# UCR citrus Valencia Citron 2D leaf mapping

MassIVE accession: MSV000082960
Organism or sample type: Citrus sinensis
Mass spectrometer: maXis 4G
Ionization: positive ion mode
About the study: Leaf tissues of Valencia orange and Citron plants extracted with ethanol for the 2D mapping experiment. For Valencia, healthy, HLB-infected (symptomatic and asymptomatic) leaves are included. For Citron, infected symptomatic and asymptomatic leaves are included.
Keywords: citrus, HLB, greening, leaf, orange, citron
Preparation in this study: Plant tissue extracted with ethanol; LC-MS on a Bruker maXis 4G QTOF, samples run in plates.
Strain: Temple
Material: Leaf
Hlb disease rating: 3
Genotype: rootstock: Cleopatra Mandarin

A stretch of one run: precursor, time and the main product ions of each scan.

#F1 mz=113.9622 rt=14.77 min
mz 89.950 intensity 140
mz 90.947 intensity 3071
mz 100.941 intensity 500
mz 108.956 intensity 799
mz 111.017 intensity 160
mz 113.962 intensity 9999

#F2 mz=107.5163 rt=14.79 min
mz 86.005 intensity 9999
mz 87.004 intensity 4228
mz 95.009 intensity 5449
mz 98.013 intensity 3332
mz 99.002 intensity 1626

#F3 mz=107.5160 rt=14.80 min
mz 86.005 intensity 9999
mz 87.001 intensity 937
mz 95.010 intensity 9584
mz 96.009 intensity 3645
mz 97.005 intensity 1094
mz 98.011 intensity 1719

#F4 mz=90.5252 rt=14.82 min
mz 79.016 intensity 542
mz 87.003 intensity 9999
mz 88.023 intensity 2457

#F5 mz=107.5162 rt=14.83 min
mz 77.001 intensity 2221
mz 78.984 intensity 3132
mz 86.005 intensity 9999
mz 96.008 intensity 2323
mz 97.007 intensity 5756
mz 98.016 intensity 2424

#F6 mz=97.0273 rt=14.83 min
mz 78.000 intensity 1648
mz 86.008 intensity 968
mz 87.003 intensity 9999
mz 94.012 intensity 1177
mz 95.031 intensity 1387
mz 97.028 intensity 550

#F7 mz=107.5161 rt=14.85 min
mz 81.997 intensity 2016
mz 86.005 intensity 9999
mz 87.006 intensity 2903
mz 88.021 intensity 2258
mz 88.949 intensity 1532
mz 95.011 intensity 7904
mz 97.006 intensity 1451
mz 98.010 intensity 2016

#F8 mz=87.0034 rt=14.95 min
mz 84.960 intensity 738
mz 87.003 intensity 9999

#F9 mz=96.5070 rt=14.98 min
mz 86.007 intensity 1965
mz 87.004 intensity 9999
mz 87.089 intensity 561
mz 88.006 intensity 561
mz 90.946 intensity 1385

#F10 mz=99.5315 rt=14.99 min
mz 77.996 intensity 424
mz 86.004 intensity 1005
mz 87.003 intensity 9999
mz 90.947 intensity 679
mz 96.009 intensity 4834
mz 97.008 intensity 493

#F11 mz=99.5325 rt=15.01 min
mz 77.002 intensity 577
mz 77.998 intensity 433
mz 86.006 intensity 1450
mz 87.003 intensity 9999
mz 88.003 intensity 472
mz 90.948 intensity 1378
mz 96.008 intensity 5629
mz 97.008 intensity 807
mz 97.029 intensity 492

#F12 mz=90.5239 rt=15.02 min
mz 76.931 intensity 766
mz 87.003 intensity 9999
mz 87.107 intensity 421
